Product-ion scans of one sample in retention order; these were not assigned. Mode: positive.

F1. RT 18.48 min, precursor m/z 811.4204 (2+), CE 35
# m/z	Height
1165.542	16
1164.669	10
789.121	10
788.318	16
737.476	30
736.764	100
722.797	12
680.932	17
680.181	48
666.172	13

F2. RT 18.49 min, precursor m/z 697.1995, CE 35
# m/z	Height
688.477	34
601.981	33
601.329	100
600.567	65
576.544	45
567.237	46
549.576	88
535.182	98
505.006	48
493.942	60

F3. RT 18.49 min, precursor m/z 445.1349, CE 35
# m/z	Height
436.158	31
427.064	100
412.361	38
401.428	16
380.390	17
371.877	13
353.317	39
348.823	21
269.055	43
177.169	62

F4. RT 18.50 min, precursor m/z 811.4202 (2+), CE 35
# m/z	Height
1165.491	18
1164.465	10
1066.420	8
788.539	22
737.432	30
736.779	100
723.052	17
680.994	14
680.236	48
666.231	12

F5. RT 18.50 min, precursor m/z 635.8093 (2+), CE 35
# m/z	Height
618.322	39
617.305	100
604.432	35
603.319	23
568.619	21
474.329	38
423.237	30
415.223	29
397.276	59
221.114	40

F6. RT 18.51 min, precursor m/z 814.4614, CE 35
# m/z	Height
796.660	4
795.957	11
738.954	6
652.338	21
634.395	100
605.247	5
574.381	31
557.203	5

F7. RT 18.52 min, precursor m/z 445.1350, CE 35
# m/z	Height
436.320	41
428.184	32
426.956	100
413.318	32
353.062	60
314.167	44
268.728	43
247.119	58
199.156	37
177.125	74

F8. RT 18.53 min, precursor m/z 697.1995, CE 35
# m/z	Height
686.015	43
679.126	100
632.971	35
608.227	29
579.131	43
535.225	57
504.671	25
501.529	41
373.114	30
324.211	28

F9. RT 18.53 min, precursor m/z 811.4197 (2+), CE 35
# m/z	Height
1165.552	21
1066.482	10
793.609	10
788.428	19
737.448	35
736.747	100
722.767	13
680.991	17
680.237	56
666.453	17

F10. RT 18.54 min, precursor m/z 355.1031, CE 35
# m/z	Height
337.167	34
319.109	25
309.162	15
262.960	8
221.105	47
197.136	12
179.170	95
163.097	100
123.164	12
105.118	16

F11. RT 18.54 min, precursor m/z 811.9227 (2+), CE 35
# m/z	Height
1166.452	16
1165.460	14
794.129	13
788.993	30
737.556	100
736.933	66
723.495	15
680.899	58
680.183	22
667.015	14

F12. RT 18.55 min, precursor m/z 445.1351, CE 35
# m/z	Height
436.101	52
427.002	100
413.314	29
399.152	28
353.106	79
314.247	38
268.840	44
247.171	64
199.194	36
177.180	100

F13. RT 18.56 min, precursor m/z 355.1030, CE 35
# m/z	Height
337.097	15
319.149	10
263.024	8
221.173	21
215.081	8
197.088	5
193.133	7
179.102	47
163.005	100
105.138	8

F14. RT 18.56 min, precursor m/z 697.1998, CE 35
# m/z	Height
680.365	24
679.195	100
668.529	16
665.251	16
633.026	14
623.886	19
566.241	14
548.636	17
535.029	41
505.097	23

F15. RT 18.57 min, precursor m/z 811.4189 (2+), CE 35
# m/z	Height
1222.592	8
1165.636	16
1164.770	12
788.514	20
737.443	34
736.723	100
722.952	19
680.946	16
680.232	49
666.172	12

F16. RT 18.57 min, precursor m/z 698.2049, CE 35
# m/z	Height
689.008	87
680.129	100
674.357	65
660.277	37
654.391	61
617.201	45
520.315	35
484.261	36
476.050	37
286.233	33

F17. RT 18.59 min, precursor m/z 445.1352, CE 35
# m/z	Height
426.989	85
413.181	13
353.044	100
335.121	17
314.062	6
268.956	49
247.182	15
243.204	7
177.122	85
145.077	8

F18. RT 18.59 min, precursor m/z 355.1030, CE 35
# m/z	Height
337.118	21
319.168	30
263.056	9
221.069	44
215.109	12
197.074	8
193.173	8
179.066	100
163.016	92
123.111	8

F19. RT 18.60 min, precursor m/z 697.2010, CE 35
# m/z	Height
679.324	100
673.136	65
665.683	46
616.179	53
604.352	40
589.430	45
583.771	43
580.015	43
534.791	85
505.263	62

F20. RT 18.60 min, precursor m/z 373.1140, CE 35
# m/z	Height
364.241	5
356.026	14
355.131	100
337.045	8
242.067	14
197.174	27
179.131	23

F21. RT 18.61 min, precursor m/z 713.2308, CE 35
# m/z	Height
696.497	52
695.337	100
638.996	35
638.065	73
632.739	19
579.300	29
551.326	58
519.026	47
389.100	33
354.262	19

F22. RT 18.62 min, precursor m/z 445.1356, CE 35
# m/z	Height
428.351	19
426.954	67
371.299	9
353.045	77
335.228	20
314.260	11
269.003	42
243.197	12
199.150	9
177.123	100

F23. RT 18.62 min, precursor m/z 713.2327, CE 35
# m/z	Height
696.318	37
695.238	41
681.540	8
641.786	9
638.206	100
623.132	12
569.338	15
504.348	8
354.341	10
285.040	7

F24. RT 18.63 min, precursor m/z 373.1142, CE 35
# m/z	Height
356.146	16
355.075	100
336.993	8
242.130	54
225.124	10
197.066	33
179.131	24

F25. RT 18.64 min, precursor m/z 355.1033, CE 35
# m/z	Height
337.050	24
319.081	26
263.115	14
221.110	38
215.010	11
197.082	11
179.158	100
141.125	9
123.121	12
105.107	13

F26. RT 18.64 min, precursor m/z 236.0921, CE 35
# m/z	Height
221.052	11
218.180	5
208.152	6
180.200	18
179.138	4
166.214	100
121.093	6

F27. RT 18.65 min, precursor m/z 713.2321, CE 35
# m/z	Height
696.295	33
695.256	44
656.193	11
638.171	100
634.120	8
624.364	8
569.124	18
505.267	14
460.317	12
254.108	13

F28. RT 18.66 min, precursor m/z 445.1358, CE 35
# m/z	Height
430.249	20
426.878	100
415.889	14
411.989	13
400.349	18
353.157	28
335.232	14
314.002	27
268.863	36
177.089	41

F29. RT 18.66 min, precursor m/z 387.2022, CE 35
# m/z	Height
369.002	56
368.321	7
351.081	13
224.857	37
207.054	100
189.163	16
161.135	6

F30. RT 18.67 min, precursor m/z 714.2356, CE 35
# m/z	Height
697.372	43
696.285	87
692.503	11
657.242	11
640.512	10
639.280	100
617.477	12
570.242	15
506.380	8
461.185	12

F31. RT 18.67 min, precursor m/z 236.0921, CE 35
# m/z	Height
221.019	6
218.158	7
180.231	12
179.205	6
166.156	100
150.981	5
121.985	6

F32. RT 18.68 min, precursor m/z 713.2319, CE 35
# m/z	Height
696.270	33
695.231	27
656.336	7
638.322	100
569.179	19
505.257	13
460.365	8
429.376	9
374.273	6
254.235	7

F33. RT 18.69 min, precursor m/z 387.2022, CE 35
# m/z	Height
368.990	39
368.124	8
224.989	25
207.193	100
189.193	9
149.123	8

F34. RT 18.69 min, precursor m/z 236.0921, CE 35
# m/z	Height
87.093	51
86.074	100

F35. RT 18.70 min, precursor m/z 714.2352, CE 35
# m/z	Height
697.357	48
696.257	73
657.353	11
639.259	100
609.343	13
570.419	11
569.092	13
506.307	15
501.317	10
254.075	12

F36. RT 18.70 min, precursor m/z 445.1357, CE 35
# m/z	Height
436.194	41
428.368	17
427.216	100
363.823	19
353.211	54
348.799	29
336.808	16
314.285	20
268.992	18
177.224	23

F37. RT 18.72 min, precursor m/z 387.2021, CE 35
# m/z	Height
378.376	6
369.190	38
368.330	11
351.168	5
225.003	37
207.108	100
162.912	4
161.162	5
137.137	5

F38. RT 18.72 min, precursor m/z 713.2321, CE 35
# m/z	Height
696.240	38
695.232	25
638.328	100
616.755	9
610.401	12
569.310	6
521.221	9
425.429	6
374.102	6
254.153	8

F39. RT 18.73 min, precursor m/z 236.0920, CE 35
# m/z	Height
87.111	48
86.121	100

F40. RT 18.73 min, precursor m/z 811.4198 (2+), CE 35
# m/z	Height
1222.512	11
1165.488	20
1164.503	7
1066.404	6
794.038	12
788.523	26
736.935	100
723.043	17
680.420	57
666.173	11

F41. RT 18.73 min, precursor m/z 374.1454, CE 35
# m/z	Height
366.160	11
365.048	5
356.262	44
339.153	8
338.263	26
217.201	6
211.955	6
195.062	100
179.981	4
177.138	22

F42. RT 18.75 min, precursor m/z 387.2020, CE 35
# m/z	Height
378.938	10
378.250	10
369.022	59
351.084	13
225.032	59
222.179	8
207.150	100
199.024	10
189.201	14
149.083	10

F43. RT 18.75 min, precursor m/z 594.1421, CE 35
# m/z	Height
402.100	100

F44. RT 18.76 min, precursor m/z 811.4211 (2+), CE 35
# m/z	Height
1165.540	15
1066.498	7
793.681	9
789.109	9
788.358	11
736.905	100
722.742	9
680.971	11
680.261	36
666.490	11

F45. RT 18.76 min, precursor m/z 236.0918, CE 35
# m/z	Height
87.089	47
86.114	100

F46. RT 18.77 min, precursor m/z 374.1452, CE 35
# m/z	Height
356.365	27
339.061	12
338.205	15
212.018	6
194.996	100
180.148	4
177.195	32

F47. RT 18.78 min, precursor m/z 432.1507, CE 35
# m/z	Height
414.055	11
396.140	5
270.089	79
252.057	82
234.164	100
216.155	20
198.089	11

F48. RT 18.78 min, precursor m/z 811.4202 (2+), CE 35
# m/z	Height
1165.514	12
1164.666	8
793.696	10
788.941	9
788.283	16
736.948	100
722.910	15
680.996	11
680.224	44
666.151	13

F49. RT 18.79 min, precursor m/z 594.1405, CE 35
# m/z	Height
402.050	100

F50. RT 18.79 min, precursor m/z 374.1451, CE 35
# m/z	Height
356.219	28
338.958	8
338.154	11
211.920	6
195.052	100
177.110	33

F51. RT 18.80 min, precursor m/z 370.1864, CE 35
# m/z	Height
354.790	15
353.192	29
352.113	100
310.341	8
306.113	12
297.292	13
278.332	8
237.135	8
208.177	27
122.025	8

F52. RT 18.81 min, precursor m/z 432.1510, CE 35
# m/z	Height
414.044	12
396.133	6
270.144	72
252.116	85
234.082	100
216.057	16
198.125	10

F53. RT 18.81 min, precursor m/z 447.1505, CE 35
# m/z	Height
438.071	20
430.302	88
429.661	26
428.854	52
408.772	13
401.402	10
359.098	19
334.663	8
285.057	100
267.054	24

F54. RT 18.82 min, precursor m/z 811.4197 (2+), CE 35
# m/z	Height
1165.532	19
1164.583	8
1066.473	8
788.536	24
737.479	32
736.778	100
722.714	10
680.986	16
680.191	44
666.195	12

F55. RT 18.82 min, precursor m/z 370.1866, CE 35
# m/z	Height
361.141	21
354.054	14
353.317	27
352.179	62
334.192	29
329.261	22
324.267	16
288.896	20
231.143	16
208.220	100

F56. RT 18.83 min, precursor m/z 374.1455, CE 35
# m/z	Height
355.766	6
339.062	6
338.413	12
212.080	9
195.046	100
180.156	4
177.126	28

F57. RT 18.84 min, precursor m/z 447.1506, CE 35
# m/z	Height
438.372	22
430.229	64
429.260	35
360.746	9
351.238	9
300.291	6
285.023	100
267.023	12
249.085	12
231.015	17

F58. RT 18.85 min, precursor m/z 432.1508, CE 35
# m/z	Height
414.060	14
396.186	6
270.123	77
252.014	85
234.092	100
216.063	17
198.163	11

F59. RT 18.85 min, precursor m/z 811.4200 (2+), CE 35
# m/z	Height
1222.527	10
1165.489	24
1164.483	9
788.509	28
737.541	32
736.743	100
722.932	17
681.046	17
680.197	52
666.214	13

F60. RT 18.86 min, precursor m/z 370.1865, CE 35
# m/z	Height
353.184	26
352.127	100
335.206	16
334.223	45
306.277	22
264.140	13
250.300	10
249.058	12
208.207	44
195.006	12

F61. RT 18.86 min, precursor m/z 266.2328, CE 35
# m/z	Height
257.924	6
249.115	49
248.132	24
238.032	100
230.890	5
202.155	42
174.008	4
167.161	7
166.084	12

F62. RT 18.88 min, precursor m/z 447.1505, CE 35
# m/z	Height
430.253	39
429.258	58
424.766	16
366.296	16
365.689	14
359.069	14
285.137	100
266.953	15
261.222	9
231.260	15

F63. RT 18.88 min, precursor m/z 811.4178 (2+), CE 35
# m/z	Height
1222.579	6
1165.533	14
1066.509	6
793.608	8
788.414	17
736.957	100
723.047	11
681.084	8
680.271	39
666.500	9

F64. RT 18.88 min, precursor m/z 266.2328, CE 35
# m/z	Height
249.061	38
248.065	17
237.970	100
202.071	59
174.033	5
167.095	10
166.120	7
138.060	5

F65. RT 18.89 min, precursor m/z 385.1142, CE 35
# m/z	Height
193.067	100

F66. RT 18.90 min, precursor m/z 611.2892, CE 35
# m/z	Height
579.304	42
450.236	100
449.196	69
448.187	17
437.264	13
399.195	89
398.227	55
397.139	35
367.285	12
195.095	16

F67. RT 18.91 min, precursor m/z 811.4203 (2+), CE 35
# m/z	Height
1222.570	9
1165.535	14
1164.513	8
1066.488	7
793.723	7
788.427	19
736.920	100
722.810	12
680.355	53
666.224	11

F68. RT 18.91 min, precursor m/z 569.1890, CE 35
# m/z	Height
559.863	15
552.510	14
551.350	43
550.617	22
537.338	100
533.176	19
519.361	36
509.395	12
482.140	21
407.085	13

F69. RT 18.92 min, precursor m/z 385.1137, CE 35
# m/z	Height
193.046	100

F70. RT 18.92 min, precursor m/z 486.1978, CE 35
# m/z	Height
469.185	6
468.132	100
450.098	16
324.095	50
306.126	42
288.226	7
236.128	11
204.105	40
186.202	10
162.197	10

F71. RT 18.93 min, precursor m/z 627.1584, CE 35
# m/z	Height
608.262	5
465.032	32
303.092	100

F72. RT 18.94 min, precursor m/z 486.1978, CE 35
# m/z	Height
468.147	100
450.211	15
324.049	55
306.129	42
288.117	6
204.178	43
186.238	7
162.152	12
158.201	6
144.135	5

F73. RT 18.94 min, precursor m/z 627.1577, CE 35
# m/z	Height
465.038	33
303.089	100

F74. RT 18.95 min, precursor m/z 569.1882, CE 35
# m/z	Height
552.232	21
551.113	100
548.476	43
537.358	74
533.214	20
519.349	53
501.483	25
500.344	27
482.337	76
397.112	22

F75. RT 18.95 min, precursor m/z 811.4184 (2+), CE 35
# m/z	Height
1165.567	14
1164.628	10
793.611	11
788.319	18
737.487	34
736.795	100
722.958	17
680.976	17
680.246	48
666.185	10

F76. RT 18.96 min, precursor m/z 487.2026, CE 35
# m/z	Height
470.171	12
469.196	100
451.203	22
325.228	38
324.273	26
307.252	42
289.266	6
237.167	10
205.175	22
204.200	24

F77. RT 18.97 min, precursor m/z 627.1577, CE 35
# m/z	Height
465.004	28
303.083	100

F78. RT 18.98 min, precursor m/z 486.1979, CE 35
# m/z	Height
468.161	100
450.240	17
432.255	4
324.100	62
306.157	46
288.088	7
204.104	47
186.088	10
162.155	14

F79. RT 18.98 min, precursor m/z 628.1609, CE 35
# m/z	Height
466.083	19
465.063	90
447.992	5
447.078	15
429.126	4
345.146	10
304.109	11
303.083	100

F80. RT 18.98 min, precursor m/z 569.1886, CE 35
# m/z	Height
559.900	10
551.323	38
537.343	100
523.547	9
519.205	24
509.462	8
505.557	11
482.332	53
441.936	15
397.670	10

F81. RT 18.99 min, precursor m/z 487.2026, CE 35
# m/z	Height
469.256	100
451.165	15
325.179	36
324.052	14
307.113	31
306.190	11
289.270	9
205.154	14
204.172	24
162.164	6

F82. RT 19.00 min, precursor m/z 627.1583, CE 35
# m/z	Height
464.986	27
303.111	100

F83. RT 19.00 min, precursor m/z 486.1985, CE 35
# m/z	Height
468.087	100
450.163	17
432.142	5
324.085	52
306.120	44
288.180	6
204.066	46
162.112	14
158.170	5
144.110	6

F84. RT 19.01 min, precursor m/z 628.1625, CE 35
# m/z	Height
466.127	11
465.041	77
447.019	13
429.137	4
345.060	10
304.230	4
303.122	100

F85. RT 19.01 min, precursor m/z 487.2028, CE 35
# m/z	Height
469.110	100
451.177	24
325.096	39
324.080	18
307.254	39
306.162	25
205.164	33
204.181	31
187.097	9
162.100	9

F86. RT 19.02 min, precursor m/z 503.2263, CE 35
# m/z	Height
486.032	100
485.409	7
468.184	23
324.051	36
306.139	5
204.204	14
162.172	4

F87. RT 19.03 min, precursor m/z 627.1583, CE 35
# m/z	Height
464.998	25
303.118	100

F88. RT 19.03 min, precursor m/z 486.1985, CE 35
# m/z	Height
468.097	100
450.250	16
324.169	55
306.242	41
288.091	7
204.145	40
186.182	9
162.071	12
144.180	5

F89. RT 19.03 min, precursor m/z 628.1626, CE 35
# m/z	Height
466.134	23
465.017	89
447.071	14
429.010	5
345.157	12
304.071	14
303.066	100

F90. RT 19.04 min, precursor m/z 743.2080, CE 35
# m/z	Height
725.252	4
611.049	17
596.995	11
581.007	4
579.046	9
465.033	16
449.128	5
435.178	9
303.152	100

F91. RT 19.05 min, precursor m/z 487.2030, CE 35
# m/z	Height
469.204	100
451.206	20
325.155	40
324.056	13
307.159	35
306.138	21
289.138	8
205.231	23
204.124	27
162.196	10

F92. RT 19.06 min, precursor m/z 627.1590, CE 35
# m/z	Height
465.043	26
303.088	100

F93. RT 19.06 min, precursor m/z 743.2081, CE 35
# m/z	Height
725.254	6
610.953	12
597.062	16
592.979	5
580.768	5
465.041	18
435.075	9
345.121	6
303.210	100

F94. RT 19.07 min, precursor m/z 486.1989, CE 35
# m/z	Height
468.077	100
450.181	18
324.085	57
306.164	44
293.758	6
204.121	44
186.186	10
162.178	12
158.154	6
144.123	6

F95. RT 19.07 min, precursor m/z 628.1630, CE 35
# m/z	Height
610.196	17
596.418	11
553.280	9
508.035	9
466.126	100
464.966	22
448.092	20
346.323	10
304.137	67
303.098	47

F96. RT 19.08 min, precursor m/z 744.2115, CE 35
# m/z	Height
726.205	15
642.053	12
612.031	22
597.833	22
580.178	12
466.149	17
447.161	11
435.362	11
304.269	59
303.139	100

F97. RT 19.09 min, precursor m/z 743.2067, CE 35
# m/z	Height
610.896	19
596.913	13
579.115	6
465.015	18
448.877	6
435.005	11
345.022	5
303.166	100

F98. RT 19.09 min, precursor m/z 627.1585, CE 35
# m/z	Height
464.979	31
303.123	100

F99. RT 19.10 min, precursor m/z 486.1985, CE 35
# m/z	Height
468.091	100
450.250	23
324.092	54
306.152	49
294.144	12
293.063	6
288.146	8
204.157	43
186.208	9
158.091	6

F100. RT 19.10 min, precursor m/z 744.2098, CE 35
# m/z	Height
726.013	31
611.865	26
598.173	22
581.321	13
466.023	57
464.961	28
436.111	17
435.116	12
304.208	98
303.138	100

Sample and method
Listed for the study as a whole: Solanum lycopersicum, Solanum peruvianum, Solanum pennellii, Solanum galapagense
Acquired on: LTQ-FT (Thermo Fisher Scientific)
Sample: organism: Solanum habrochaites; cultivar: LA1777; tissue: fruit
Dataset: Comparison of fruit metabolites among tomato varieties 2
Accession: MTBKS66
